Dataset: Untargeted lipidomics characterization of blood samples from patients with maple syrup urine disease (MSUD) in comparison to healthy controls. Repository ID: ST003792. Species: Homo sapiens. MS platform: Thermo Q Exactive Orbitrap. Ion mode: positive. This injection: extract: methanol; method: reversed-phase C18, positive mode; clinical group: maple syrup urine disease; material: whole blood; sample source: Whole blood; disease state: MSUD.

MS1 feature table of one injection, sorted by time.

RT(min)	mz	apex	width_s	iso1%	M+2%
0.98	362.245	1.2e5	6	-	-
0.98	402.238	1.1e5	6	-	-
0.98	418.212	7.4e4	6	-	-
0.98	542.324	4.3e4	9	38	-
0.98	548.298	3.8e4	9	-	-
0.98	254.248	3.0e4	9	-	-
0.98	272.258	2.5e4	18	-	-
0.98	440.194	2.3e4	5	-	-
0.98	247.242	1.8e4	6	-	-
0.98	282.279	1.6e4	18	-	-
0.98	151.112	1.2e4	31	-	-
0.98	166.098	1.1e4	24	-	-
0.98	267.159	1.0e4	24	-	-
0.98	260.081	1.0e4	11	-	-
1.00	518.324	4.2e4	7	-	-
1.00	478.321	3.8e4	6	-	-
1.00	299.258	3.4e4	17	-	-
1.00	274.201	1.2e4	23	-	-
1.00	413.266	1.0e4	15	-	-
1.00	216.159	1.0e4	11	-	-
1.00	141.091	1.0e4	15	-	-
1.02	387.136	3.8e4	8	-	-
1.02	199.075	1.4e4	30	-	-
1.02	271.190	1.1e4	24	-	-
1.04	500.277	3.5e4	7	-	-
1.04	214.253	2.7e4	15	-	-
1.04	256.300	2.6e4	8	-	-
1.04	344.227	1.7e4	56	-	-
1.04	331.166	1.4e4	5	-	-
1.04	316.285	1.3e4	6	-	-
1.04	310.222	1.3e4	35	-	-
1.04	226.144	9.5e3	20	-	-
1.06	498.282	4.8e4	6	-	-
1.06	397.201	4.1e4	6	-	-
1.06	333.300	1.4e4	5	-	-
1.06	169.122	1.2e4	20	-	-
1.06	195.102	1.2e4	8	-	-
1.06	225.058	1.2e4	15	-	-
1.06	300.253	9.3e3	9	-	-
1.08	436.282	5.1e4	5	-	-
1.08	374.326	2.6e4	8	-	-
1.08	225.160	9.6e3	10	-	-
1.11	298.274	4.6e4	10	-	-
1.11	379.284	1.1e4	12	-	-
1.13	386.326	1.4e5	7	22	-
1.13	512.335	8.1e4	5	-	-
1.13	640.345	5.9e4	5	-	-
1.13	280.263	4.8e4	9	-	-
1.13	404.253	4.2e4	7	-	-
1.13	420.227	2.4e4	5	-	-
1.13	156.102	1.1e4	35	-	-
1.13	610.541	1.1e4	13	-	-
1.15	394.271	1.0e5	7	-	-
1.15	574.313	7.5e4	5	-	-
1.15	298.347	3.3e4	9	-	-
1.15	288.180	1.6e4	48	-	-
1.15	142.050	1.4e4	36	-	-
1.15	324.238	1.3e4	19	-	-
1.15	129.102	1.2e4	9	-	-
1.15	202.144	1.2e4	13	-	-
1.17	524.298	2.0e5	12	26	-
1.17	446.324	8.9e4	5	-	-
1.17	462.298	8.0e4	5	-	-
1.17	452.277	6.6e4	7	-	-
1.17	462.342	2.0e4	13	-	-
1.17	981.278	1.5e4	26	-	-
1.17	204.114	1.3e4	32	-	-
1.17	275.277	1.3e4	15	-	-
1.17	197.154	9.4e3	30	-	-
1.19	568.340	2.0e5	8	33	-
1.19	393.240	7.9e4	5	-	-
1.19	722.504	2.8e4	7	-	-
1.19	286.274	1.8e4	12	-	-
1.19	365.136	1.6e4	32	-	-
1.19	384.295	1.4e4	15	-	-
1.19	136.062	1.1e4	27	-	-
1.22	417.278	4.6e4	5	-	-
1.22	678.478	3.0e4	8	-	-
1.22	773.274	1.3e4	19	-	-
1.22	283.175	1.3e4	27	-	-
1.24	412.342	9.0e4	5	-	-
1.24	339.289	5.4e4	8	-	-
1.24	566.321	4.4e4	7	-	-
1.24	582.295	3.8e4	7	-	-
1.24	361.274	3.8e4	7	-	-
1.24	337.273	3.4e4	9	-	-
1.24	237.170	1.5e4	45	-	-
1.26	558.295	1.8e5	5	32	-
1.26	542.322	1.7e5	7	29	-
1.26	590.426	4.2e4	5	-	-
1.26	634.452	3.5e4	8	-	-
1.26	437.266	2.1e4	5	-	-
1.26	408.287	2.1e4	5	-	-
1.26	602.428	1.7e4	17	-	-
1.28	524.275	5.9e4	5	-	-
1.28	396.287	3.0e4	8	-	-
1.28	558.402	2.6e4	18	-	-
1.28	297.082	2.5e4	39	-	-
1.28	419.255	2.3e4	5	-	-
1.28	540.248	2.1e4	5	-	-
1.28	265.143	1.5e4	35	-	-
1.28	580.416	1.5e4	12	-	-
1.28	1054.296	1.3e4	15	-	-
1.28	271.153	1.3e4	39	-	-
1.30	332.331	1.8e5	8	28	-
1.30	688.520	8.6e4	4	-	-
1.30	732.546	4.6e4	5	-	-
1.30	546.399	3.0e4	16	-	-
1.30	314.147	2.1e4	45	-	-
1.30	260.149	1.5e4	41	-	-
1.32	422.324	1.5e5	4	-	-
1.32	644.494	1.1e5	7	-	-
1.32	570.355	9.6e4	8	31	-
1.32	508.340	4.1e4	9	-	-
1.32	202.129	3.1e4	82	-	-
1.32	243.159	1.8e4	71	-	-
1.32	247.004	1.6e4	39	-	-
1.32	339.345	1.6e4	35	-	-
1.32	237.148	1.5e4	45	-	-
1.32	360.180	1.4e4	31	-	-
1.32	210.112	1.4e4	39	-	-
1.32	196.126	1.3e4	39	-	-
1.35	267.172	1.4e5	49	14	11
1.35	600.467	1.3e5	6	32	-
1.35	181.028	7.5e4	119	-	-
1.35	199.001	3.1e4	118	-	-
1.35	230.175	2.4e4	107	-	-
1.35	315.178	1.5e4	21	-	-
1.35	275.277	1.3e4	7	-	-
1.35	337.104	1.2e4	19	-	-
1.37	556.441	1.3e5	6	30	-
1.37	492.365	2.7e4	33	-	-
1.37	403.232	2.6e4	30	-	-
1.37	199.999	2.5e4	91	-	-
1.37	139.988	1.6e4	67	-	-
1.37	185.117	1.6e4	52	-	-
1.37	834.239	1.2e4	12	-	-
1.39	1095.627	1.2e5	6	-	-
1.39	548.317	1.2e5	6	46	-
1.39	327.008	7.8e4	122	-	-
1.39	399.358	7.3e4	5	-	-
1.39	399.250	4.1e4	48	-	-
1.39	228.232	3.3e4	121	-	-
1.39	269.211	3.3e4	86	-	-
1.39	922.666	2.5e4	27	-	-
1.39	139.087	2.1e4	76	-	-
1.39	604.405	1.9e4	6	-	-
1.39	262.150	1.8e4	57	-	-
1.41	152.047	1.4e5	90	-	-
1.41	578.329	1.4e5	6	-	-
1.41	281.295	1.1e5	5	-	-
1.41	512.415	1.0e5	8	33	-
1.41	194.118	9.0e4	96	-	-
1.41	258.279	7.1e4	8	-	-
1.41	674.231	6.7e4	9	62	-
1.41	734.250	4.7e4	6	-	-
1.41	470.350	3.8e4	14	-	-
1.41	878.640	3.6e4	23	67	-
1.41	536.390	3.5e4	20	-	-
1.41	241.143	2.1e4	26	-	-
1.41	314.269	2.0e4	27	-	-
1.41	336.310	1.9e4	14	-	-
1.41	389.111	1.9e4	20	-	-
1.41	420.318	1.9e4	30	-	-
1.41	265.216	1.9e4	25	-	-
1.41	772.273	1.8e4	71	-	-
1.41	966.693	1.8e4	14	-	-
1.41	199.169	1.8e4	13	-	-
1.41	192.138	1.7e4	66	-	-
1.43	504.308	2.1e5	6	28	-
1.43	580.360	1.4e5	5	-	-
1.43	464.313	1.3e5	8	-	-
1.43	790.588	1.2e5	18	31	-
1.43	468.389	1.0e5	9	-	-
1.43	834.613	7.4e4	22	56	-
1.43	184.073	6.8e4	10	-	-
1.43	685.203	5.7e4	122	-	-
1.43	172.152	5.2e4	140	-	-
1.43	538.163	3.7e4	87	-	-
1.43	514.376	3.1e4	23	-	-
1.43	237.185	2.8e4	61	-	-
1.43	388.254	2.4e4	23	-	-
1.43	906.258	2.2e4	40	-	-
1.43	143.055	2.2e4	58	-	-
1.43	277.128	2.0e4	75	-	-
1.43	980.277	2.0e4	69	-	-
1.43	274.171	1.7e4	27	-	-
1.43	153.102	1.6e4	67	-	-
1.43	235.169	1.6e4	35	-	-
1.43	492.865	1.6e4	10	-	-
1.45	341.304	1.4e5	5	-	-
1.45	462.297	6.7e4	4	-	-
1.45	269.247	5.2e4	111	-	-
1.45	178.123	4.5e4	132	-	-
1.45	202.180	4.2e4	121	-	-
1.45	415.320	4.0e4	8	-	-
1.45	290.269	2.4e4	66	-	-
1.45	152.071	2.0e4	76	-	-
1.45	212.097	1.9e4	22	-	-
1.45	368.292	1.8e4	30	-	-
